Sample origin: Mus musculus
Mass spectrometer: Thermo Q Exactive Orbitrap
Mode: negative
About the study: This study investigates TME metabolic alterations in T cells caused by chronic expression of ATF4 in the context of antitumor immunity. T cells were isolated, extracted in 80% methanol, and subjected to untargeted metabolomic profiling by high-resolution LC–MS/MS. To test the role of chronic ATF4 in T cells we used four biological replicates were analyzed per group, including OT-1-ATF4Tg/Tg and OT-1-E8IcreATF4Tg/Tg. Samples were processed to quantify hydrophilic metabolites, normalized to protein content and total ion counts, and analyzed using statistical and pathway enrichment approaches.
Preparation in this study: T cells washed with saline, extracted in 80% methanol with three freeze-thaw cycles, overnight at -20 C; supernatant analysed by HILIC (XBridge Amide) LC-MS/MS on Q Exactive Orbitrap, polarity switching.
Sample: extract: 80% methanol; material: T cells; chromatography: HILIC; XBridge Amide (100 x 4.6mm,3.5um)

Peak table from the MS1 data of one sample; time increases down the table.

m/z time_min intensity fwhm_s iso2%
127.8846 6.92 1.2e5 17 -
128.0417 6.92 1.1e5 29 -
118.9694 6.92 1.0e5 12 -
129.9329 6.92 8.8e4 12 -
192.9585 6.92 8.7e4 12 -
184.8316 6.92 6.7e4 15 -
129.0607 6.92 6.1e4 26 -
128.0518 6.92 5.5e4 29 -
258.7640 6.92 5.2e4 14 -
176.9810 6.92 5.0e4 14 -
170.0459 6.92 5.0e4 60 -
168.8576 6.92 4.9e4 10 -
116.0434 6.92 4.5e4 27 -
72.9932 6.92 4.4e4 77 -
178.9781 6.92 4.3e4 9 -
152.0353 6.92 4.1e4 51 -
243.0620 6.92 3.9e4 45 -
284.2674 6.92 3.8e4 12 -
111.0087 6.92 3.5e4 10 -
113.0608 6.92 3.1e4 14 -
186.8288 6.92 3.1e4 9 -
116.1057 6.92 3.1e4 7 -
132.0124 6.95 4.3e5 15 -
139.9845 6.95 3.7e5 9 -
160.8419 6.95 1.7e5 9 -
162.8391 6.95 1.5e5 14 -
193.0133 6.95 8.9e4 9 -
229.0483 6.95 6.5e4 29 -
194.9059 6.95 6.1e4 7 -
87.0202 6.95 5.7e4 12 -
103.0035 6.95 5.7e4 26 -
222.9680 6.95 5.5e4 14 -
116.0674 6.95 5.3e4 12 -
775.9092 6.95 5.2e4 19 -
137.8919 6.95 5.1e4 9 -
116.9286 6.95 5.0e4 7 -
128.0184 6.95 5.0e4 48 -
175.0012 6.95 4.4e4 15 -
164.9594 6.95 4.2e4 19 -
130.0969 6.95 4.2e4 12 -
209.0931 6.95 4.0e4 29 -
112.0040 6.95 3.9e4 34 -
155.9112 6.95 3.5e4 7 -
195.0103 6.95 3.4e4 7 -
203.0228 6.95 3.4e4 9 -
240.7929 6.95 3.2e4 9 -
223.1086 6.95 3.1e4 14 -
113.0357 6.95 3.0e4 9 -
300.7489 6.95 2.8e4 7 -
224.1038 6.95 2.7e4 9 -
136.0074 6.95 2.4e4 9 -
136.8916 6.97 4.1e5 14 -
147.0663 6.97 3.2e5 36 -
135.8947 6.97 1.4e5 15 -
173.0042 6.97 1.2e5 14 -
215.1290 6.97 9.0e4 9 -
153.8685 6.97 7.3e4 10 -
117.0387 6.97 7.1e4 60 -
132.9001 6.97 6.3e4 20 -
184.0614 6.97 4.4e4 55 -
174.0772 6.97 3.6e4 34 -
154.0873 6.97 3.3e4 12 -
314.7256 6.97 3.2e4 12 -
125.0244 6.97 3.0e4 14 -
242.7901 6.97 3.0e4 9 -
118.0760 6.97 2.9e4 9 -
130.0821 7.00 2.1e5 22 -
316.7229 7.00 4.6e4 10 -
88.8488 7.03 2.2e5 10 -
187.3105 7.03 8.7e4 10 -
189.0880 7.03 2.9e4 94 -
199.8049 7.06 4.3e5 12 -
89.0197 7.06 4.1e5 8 -
89.0298 7.06 3.5e5 14 -
164.9540 7.06 3.1e5 10 -
135.0270 7.06 1.8e5 12 -
148.9800 7.06 1.7e5 10 -
155.0098 7.06 1.5e5 7 -
218.0668 7.06 1.3e5 10 -
201.8019 7.06 1.0e5 14 -
223.0080 7.06 1.0e5 7 -
219.0100 7.06 8.2e4 7 -
185.0123 7.06 5.7e4 10 -
149.0464 7.06 5.1e4 7 -
134.0305 7.06 4.7e4 10 -
112.0233 7.06 4.2e4 24 -
115.0206 7.09 1.9e5 12 -
71.0139 7.09 1.7e5 17 -
114.0242 7.09 7.3e4 10 -
247.0134 7.09 7.0e4 10 -
201.0880 7.09 6.6e4 46 -
127.0149 7.09 5.5e4 186 -
231.0357 7.09 5.2e4 26 -
238.0930 7.09 4.3e4 7 -
138.0291 7.09 3.3e4 22 -
127.9972 7.12 8.2e4 17 -
190.0720 7.12 5.2e4 36 -
307.1120 7.14 8.5e4 14 -
181.0718 7.17 1.0e5 17 -
130.0969 7.17 4.6e4 24 -
82.9722 7.17 4.5e4 12 -
149.0464 7.17 4.5e4 29 -
190.0505 7.17 4.1e4 68 -
89.0079 7.17 3.9e4 12 -
128.0263 7.17 3.1e4 12 -
198.1500 7.17 2.2e4 24 -
130.0823 7.20 2.6e5 19 -
128.0303 7.20 1.5e5 19 -
142.9751 7.20 1.4e5 14 -
127.0012 7.20 1.2e5 14 -
87.0453 7.20 4.1e4 10 -
437.2140 7.23 2.8e5 7 -
129.0193 7.23 1.2e5 27 -
146.0822 7.23 5.5e4 20 -
180.0420 7.23 3.9e4 10 -
77.0155 7.23 3.6e4 41 -
125.0437 7.23 3.2e4 31 -
126.9361 7.23 3.1e4 9 -
133.0756 7.23 3.0e4 21 -
178.9780 7.23 2.5e4 9 -
231.1345 7.23 2.3e4 21 -
216.0876 7.26 7.6e4 9 -
787.9306 7.26 5.5e4 7 -
112.0040 7.26 5.2e4 10 -
131.0462 7.26 3.3e4 12 -
121.0504 7.26 3.2e4 21 -
207.0509 7.26 2.4e4 19 -
217.0029 7.29 3.7e5 48 -
89.0464 7.29 1.9e5 7 -
116.0673 7.29 7.5e4 17 -
86.0249 7.29 4.9e4 15 -
176.9810 7.29 4.6e4 22 -
119.0394 7.29 4.1e4 14 -
156.9965 7.29 3.9e4 56 -
297.2432 7.29 3.4e4 65 -
124.0020 7.29 2.3e4 19 -
229.0980 7.29 2.0e4 14 -
208.0284 7.31 3.1e5 9 -
215.1287 7.31 8.8e4 10 -
203.0231 7.31 5.4e4 41 -
94.9719 7.31 3.3e4 53 -
185.1183 7.31 3.3e4 160 -
228.1432 7.31 2.6e4 19 -
197.0219 7.31 2.3e4 15 -
434.2664 7.31 2.1e4 26 -
130.2430 7.34 1.9e5 10 -
129.9306 7.34 1.3e5 9 -
115.9399 7.34 5.1e4 15 -
217.1192 7.34 3.7e4 31 -
138.0560 7.34 2.9e4 26 -
143.1076 7.34 2.7e4 99 -
282.2519 7.34 2.3e4 22 -
198.1137 7.34 2.2e4 32 -
118.8988 7.34 2.2e4 14 -
89.0478 7.37 2.3e5 19 -
128.0309 7.37 1.6e5 31 -
130.1280 7.37 9.7e4 43 -
116.0434 7.37 3.4e4 31 -
138.0304 7.40 3.0e4 10 -
122.0327 7.43 1.8e5 191 -
116.0757 7.43 8.8e4 61 -
129.0518 7.43 3.6e4 19 -
205.0724 7.43 3.4e4 41 -
78.9861 7.43 3.3e4 14 -
200.0483 7.43 3.3e4 22 -
143.0827 7.43 2.7e4 49 -
271.0513 7.43 2.5e4 19 -
195.0773 7.43 2.4e4 70 -
212.0234 7.46 3.3e5 7 -
201.0254 7.46 3.1e5 80 -
269.0542 7.46 8.2e4 21 -
156.9975 7.46 5.9e4 85 -
158.9949 7.46 5.7e4 44 -
229.0482 7.46 4.2e4 19 -
147.0121 7.46 2.6e4 17 -
156.1030 7.46 2.2e4 19 -
65.0144 7.49 3.9e5 58 -
203.0825 7.49 8.2e4 17 -
130.1037 7.49 6.0e4 34 -
163.0612 7.49 4.5e4 24 -
174.9923 7.49 3.2e4 26 -
201.0769 7.49 2.9e4 22 -
132.8678 7.49 2.5e4 15 -
234.0979 7.49 2.2e4 17 -
271.2276 7.49 2.0e4 36 -
176.0564 7.51 1.3e5 9 -
254.9676 7.51 6.5e4 31 -
215.0327 7.51 4.7e4 19 -
164.0646 7.51 3.0e4 34 -
160.9114 7.51 2.5e4 19 -
156.9840 7.54 4.9e4 32 -
152.0353 7.54 3.5e4 44 -
104.0432 7.54 3.3e4 116 -
172.9579 7.54 2.7e4 17 -
112.0517 7.54 2.5e4 66 -
130.2433 7.57 2.0e5 10 -
154.0509 7.57 4.1e4 109 -
88.8490 7.57 3.6e4 12 -
152.0023 7.57 2.7e4 26 -
146.0538 7.57 2.6e4 17 -
